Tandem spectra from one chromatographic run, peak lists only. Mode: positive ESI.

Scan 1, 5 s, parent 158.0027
m/z 125.0024, intensità 100; m/z 106.9918, intensità 49; m/z 97.0075, intensità 44; m/z 128.9506, intensità 12; m/z 55.9348, intensità 11; m/z 78.9971, intensità 10; m/z 146.9611, intensità 7; m/z 135.9452, intensità 5; m/z 153.9558, intensità 3; m/z 125.9608, intensità 3; m/z 88.9684, intensità 3; m/z 90.9476, intensità 2; m/z 107.9503, intensità 2

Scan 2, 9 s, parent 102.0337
m/z 56.9652, intensità 100; m/z 79.0179, intensità 56; m/z 88.0231, intensità 22; m/z 84.9597, intensità 20; m/z 97.0075, intensità 14; m/z 70.0128, intensità 10; m/z 60.0447, intensità 4; m/z 78.9971, intensità 2; m/z 60.9580, intensità 2; m/z 85.0283, intensità 2; m/z 55.0547, intensità 2

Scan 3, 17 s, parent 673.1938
m/z 673.1960, intensità 100; m/z 485.3032, intensità 32; m/z 185.9599, intensità 20; m/z 184.0945, intensità 20; m/z 125.0210, intensità 15; m/z 365.1046, intensità 10; m/z 527.1412, intensità 10; m/z 486.3050, intensità 9; m/z 187.8078, intensità 3; m/z 111.0785, intensità 3; m/z 261.0292, intensità 3; m/z 64.0572, intensità 2; m/z 53.0169, intensità 2; m/z 55.9664, intensità 2; m/z 70.0982, intensità 2

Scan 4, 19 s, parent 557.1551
m/z 263.0608, intensità 100; m/z 245.0503, intensità 79; m/z 305.0709, intensità 64; m/z 275.0606, intensità 52; m/z 169.0345, intensità 41; m/z 257.0502, intensità 36; m/z 187.0450, intensità 26; m/z 409.1191, intensità 23; m/z 391.1085, intensità 20; m/z 155.0188, intensità 16; m/z 197.0293, intensità 14; m/z 185.0294, intensità 13; m/z 451.1297, intensità 12; m/z 143.0188, intensità 11; m/z 173.0293, intensità 11; m/z 227.0401, intensità 10; m/z 215.0401, intensità 10; m/z 119.0188, intensità 10; m/z 264.0625, intensità 9; m/z 246.0521, intensità 9; m/z 161.0294, intensità 8; m/z 239.0396, intensità 8

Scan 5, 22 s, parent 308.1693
m/z 207.0539, intensità 100; m/z 308.1695, intensità 93; m/z 189.0432, intensità 44; m/z 163.0277, intensità 44; m/z 208.0573, intensità 28; m/z 289.0587, intensità 19; m/z 119.0014, intensità 16; m/z 104.1068, intensità 16; m/z 190.0466, intensità 11; m/z 290.0622, intensità 10; m/z 56.9651, intensità 10; m/z 100.9909, intensità 8; m/z 164.0311, intensità 8; m/z 181.0381, intensità 8; m/z 145.0170, intensità 7; m/z 223.1439, intensità 5; m/z 174.9912, intensità 5; m/z 137.0119, intensità 5; m/z 85.0284, intensità 5; m/z 75.0442, intensità 4; m/z 84.0807, intensità 4; m/z 188.0738, intensità 3

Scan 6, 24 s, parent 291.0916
m/z 191.0762, intensità 100; m/z 147.0501, intensità 35; m/z 173.0658, intensità 27; m/z 273.0814, intensità 18; m/z 103.0239, intensità 17; m/z 291.0923, intensità 14; m/z 165.0607, intensità 12; m/z 237.1596, intensità 9; m/z 192.0778, intensità 8; m/z 174.9912, intensità 7; m/z 121.0345, intensità 5; m/z 193.0018, intensità 4; m/z 86.0964, intensità 4; m/z 85.0134, intensità 4; m/z 126.0549, intensità 3; m/z 174.0671, intensità 2; m/z 84.0444, intensità 2; m/z 148.0515, intensità 2; m/z 207.0540, intensità 2; m/z 75.0442, intensità 2; m/z 72.0810, intensità 2; m/z 274.0834, intensità 2

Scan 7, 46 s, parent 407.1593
m/z 277.0953, intensità 100; m/z 233.0695, intensità 32; m/z 207.0539, intensità 21; m/z 251.0799, intensità 16; m/z 163.0278, intensità 15; m/z 189.0432, intensità 9; m/z 271.0344, intensità 9; m/z 289.0449, intensità 8; m/z 278.0985, intensità 4; m/z 181.0380, intensità 3; m/z 119.0015, intensità 3; m/z 319.1055, intensità 2; m/z 145.0170, intensità 2; m/z 295.1057, intensità 2

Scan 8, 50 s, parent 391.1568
m/z 303.1406, intensità 100; m/z 391.1572, intensità 55; m/z 149.0233, intensità 35; m/z 307.1641, intensità 15; m/z 355.1865, intensità 13; m/z 230.1389, intensità 10; m/z 304.1447, intensità 7; m/z 347.1687, intensità 6; m/z 86.0964, intensità 6; m/z 109.0049, intensità 5; m/z 71.0858, intensità 4; m/z 116.0705, intensità 4; m/z 164.1071, intensità 4; m/z 57.0703, intensità 3; m/z 153.0309, intensità 3; m/z 167.0337, intensità 3; m/z 261.0550, intensità 3; m/z 89.0596, intensità 3; m/z 229.1547, intensità 2; m/z 212.1289, intensità 2

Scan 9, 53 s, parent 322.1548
m/z 303.1406, intensità 100; m/z 304.1440, intensità 29; m/z 322.1549, intensità 17; m/z 277.0953, intensità 13; m/z 233.0694, intensità 3; m/z 207.0540, intensità 3; m/z 305.1461, intensità 3

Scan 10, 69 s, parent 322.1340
m/z 303.1406, intensità 100; m/z 304.1440, intensità 31; m/z 322.1335, intensità 12; m/z 277.0930, intensità 3; m/z 233.0691, intensità 3; m/z 120.0810, intensità 3; m/z 163.0276, intensità 2; m/z 207.0542, intensità 2; m/z 263.1347, intensità 2

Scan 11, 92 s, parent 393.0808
m/z 177.0497, intensità 100; m/z 365.0856, intensità 8; m/z 296.1206, intensità 6; m/z 149.0233, intensità 5; m/z 279.0124, intensità 5; m/z 120.0806, intensità 5; m/z 72.0809, intensità 3; m/z 150.0269, intensità 3; m/z 279.0956, intensità 3; m/z 251.0176, intensità 3; m/z 178.0530, intensità 3; m/z 219.1497, intensità 2; m/z 70.0654, intensità 2; m/z 356.1883, intensità 2; m/z 86.0965, intensità 2; m/z 155.0424, intensità 2

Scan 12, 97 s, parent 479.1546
m/z 177.0498, intensità 100; m/z 479.1537, intensità 19; m/z 365.0853, intensità 15; m/z 251.0169, intensità 6; m/z 89.0597, intensità 4; m/z 178.0525, intensità 3

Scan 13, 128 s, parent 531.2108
m/z 365.1484, intensità 100; m/z 233.0695, intensità 20; m/z 277.0953, intensità 16; m/z 321.1217, intensità 14; m/z 207.0539, intensità 13; m/z 251.0799, intensità 10; m/z 366.1516, intensità 6; m/z 189.0433, intensità 6; m/z 163.0278, intensità 6; m/z 259.0847, intensità 4

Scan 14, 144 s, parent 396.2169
m/z 396.2180, intensità 100; m/z 193.0649, intensità 71; m/z 205.0907, intensità 23; m/z 123.0230, intensità 17; m/z 149.0387, intensità 16; m/z 219.0806, intensità 16; m/z 121.0074, intensità 10; m/z 147.0230, intensità 10; m/z 263.1063, intensità 9; m/z 194.0682, intensità 8; m/z 307.1320, intensità 7; m/z 137.0387, intensità 7; m/z 131.0281, intensità 4; m/z 220.0842, intensità 3; m/z 167.0492, intensità 2

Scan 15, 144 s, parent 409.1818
m/z 409.1817, intensità 100; m/z 233.0696, intensità 11; m/z 277.0952, intensità 6; m/z 207.0545, intensità 5; m/z 251.0797, intensità 5; m/z 365.1480, intensità 4; m/z 189.0431, intensità 3; m/z 350.1863, intensità 3; m/z 163.0279, intensità 3; m/z 321.1212, intensità 2; m/z 259.0844, intensità 2; m/z 193.0647, intensità 1; m/z 145.0169, intensità 1; m/z 351.1891, intensità 1; m/z 303.1107, intensità 1; m/z 119.0014, intensità 1; m/z 349.1839, intensità 1; m/z 234.0738, intensità 1; m/z 100.9910, intensità 1

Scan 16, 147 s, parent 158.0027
m/z 125.0024, intensità 100; m/z 97.0075, intensità 46; m/z 106.9918, intensità 45; m/z 78.9971, intensità 9; m/z 86.0964, intensità 7; m/z 55.9348, intensità 3; m/z 128.9505, intensità 2

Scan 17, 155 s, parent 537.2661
m/z 249.1168, intensità 100; m/z 330.1430, intensità 60; m/z 227.1039, intensità 14; m/z 89.0596, intensità 3; m/z 205.0908, intensità 3

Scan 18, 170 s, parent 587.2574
m/z 541.2528, intensità 100; m/z 233.0695, intensità 60; m/z 277.0953, intensità 48; m/z 207.0540, intensità 35; m/z 251.0799, intensità 27; m/z 163.0277, intensità 20; m/z 189.0432, intensità 16; m/z 321.1214, intensità 16; m/z 497.2266, intensità 10; m/z 303.1104, intensità 9; m/z 542.2562, intensità 9; m/z 347.1380, intensità 7; m/z 259.0849, intensità 7; m/z 145.0171, intensità 6; m/z 365.1489, intensità 6; m/z 86.0964, intensità 5; m/z 453.2008, intensità 4; m/z 181.0388, intensità 3; m/z 119.0014, intensità 3; m/z 409.1744, intensità 3; m/z 391.1645, intensità 3; m/z 100.9910, intensità 3

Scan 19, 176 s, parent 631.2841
m/z 585.2794, intensità 100; m/z 233.0695, intensità 79; m/z 277.0952, intensità 58; m/z 207.0539, intensità 50; m/z 251.0798, intensità 35; m/z 163.0277, intensità 30; m/z 189.0432, intensità 25; m/z 321.1217, intensità 23; m/z 586.2832, intensità 11; m/z 303.1107, intensità 11; m/z 365.1482, intensità 11; m/z 541.2523, intensità 9; m/z 259.0849, intensità 9; m/z 347.1378, intensità 9; m/z 391.1636, intensità 7; m/z 145.0172, intensità 6; m/z 181.0381, intensità 6; m/z 409.1737, intensità 5; m/z 119.0017, intensità 4; m/z 497.2258, intensità 4; m/z 89.0595, intensità 4; m/z 293.1431, intensità 4

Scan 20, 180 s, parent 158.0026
m/z 125.0024, intensità 100; m/z 97.0075, intensità 43; m/z 106.9919, intensità 42; m/z 78.9971, intensità 8

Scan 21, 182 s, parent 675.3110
m/z 233.0694, intensità 100; m/z 629.3055, intensità 96; m/z 277.0952, intensità 68; m/z 207.0538, intensità 63; m/z 251.0798, intensità 51; m/z 163.0276, intensità 39; m/z 189.0432, intensità 28; m/z 321.1214, intensità 25; m/z 365.1482, intensità 11; m/z 303.1098, intensità 11; m/z 259.0848, intensità 10; m/z 630.3076, intensità 9; m/z 119.0016, intensità 8; m/z 181.0379, intensità 7; m/z 409.1754, intensità 7; m/z 347.1382, intensità 7; m/z 585.2805, intensità 7; m/z 391.1642, intensità 7; m/z 145.0166, intensità 6; m/z 435.1888, intensità 6; m/z 100.9908, intensità 5; m/z 315.1564, intensità 5

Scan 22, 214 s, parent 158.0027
m/z 125.0024, intensità 100; m/z 97.0076, intensità 45; m/z 106.9919, intensità 44; m/z 78.9971, intensità 8

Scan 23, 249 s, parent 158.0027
m/z 125.0024, intensità 100; m/z 97.0075, intensità 44; m/z 106.9918, intensità 43; m/z 78.9971, intensità 7

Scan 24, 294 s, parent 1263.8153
m/z 465.2525, intensità 100; m/z 447.2426, intensità 94; m/z 429.2314, intensità 12; m/z 448.2451, intensità 11; m/z 466.2572, intensità 8; m/z 411.2227, intensità 8; m/z 855.5266, intensità 5; m/z 81.0335, intensità 5; m/z 483.2618, intensità 4

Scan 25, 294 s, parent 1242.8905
m/z 355.2632, intensità 100; m/z 373.2738, intensità 61; m/z 426.3213, intensità 24; m/z 356.2665, intensità 7; m/z 337.2522, intensità 7; m/z 374.2771, intensità 4; m/z 319.2416, intensità 4; m/z 245.1534, intensità 4; m/z 391.2838, intensità 3; m/z 213.1637, intensità 3; m/z 159.1168, intensità 2

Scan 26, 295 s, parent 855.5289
m/z 447.2477, intensità 100; m/z 465.2525, intensità 52; m/z 448.2505, intensità 11; m/z 411.2210, intensità 8; m/z 429.2310, intensità 7; m/z 466.2554, intensità 5; m/z 485.3065, intensità 2; m/z 393.2099, intensità 2

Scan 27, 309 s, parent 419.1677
m/z 391.1462, intensità 100; m/z 373.1355, intensità 40; m/z 409.1566, intensità 11; m/z 392.1495, intensità 9; m/z 221.1538, intensità 5; m/z 414.1622, intensità 5; m/z 337.1116, intensità 4; m/z 161.1297, intensità 4; m/z 364.1305, intensità 3; m/z 374.1373, intensità 3; m/z 175.1453, intensità 2; m/z 355.1252, intensità 2; m/z 95.0832, intensità 2; m/z 203.1428, intensità 2

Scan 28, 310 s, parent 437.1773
m/z 391.1461, intensità 100; m/z 414.1631, intensità 16; m/z 373.1353, intensità 15; m/z 409.1568, intensità 12; m/z 392.1488, intensità 8; m/z 432.1755, intensità 6; m/z 69.0346, intensità 4; m/z 396.1517, intensità 4; m/z 95.0854, intensità 3; m/z 337.1122, intensità 2; m/z 79.0553, intensità 2

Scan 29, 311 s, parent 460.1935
m/z 391.1462, intensità 100; m/z 373.1353, intensità 19; m/z 414.1620, intensità 14; m/z 409.1566, intensità 10; m/z 392.1494, intensità 8; m/z 396.1514, intensità 5; m/z 337.1116, intensità 3

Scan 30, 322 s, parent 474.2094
m/z 405.1617, intensità 100; m/z 387.1511, intensità 21; m/z 428.1775, intensità 13; m/z 423.1719, intensità 9; m/z 406.1649, intensità 7; m/z 410.1665, intensità 5; m/z 351.1274, intensità 4; m/z 369.1393, intensità 2

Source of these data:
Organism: Homo sapiens
Acquired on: Q Exactive
Study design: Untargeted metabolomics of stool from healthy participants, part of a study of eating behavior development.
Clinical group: healthy
Material: stool
Extract: ethanol-water (9:1)
Method: C18 RP-UHPLC, Q Exactive, positive mode
Project: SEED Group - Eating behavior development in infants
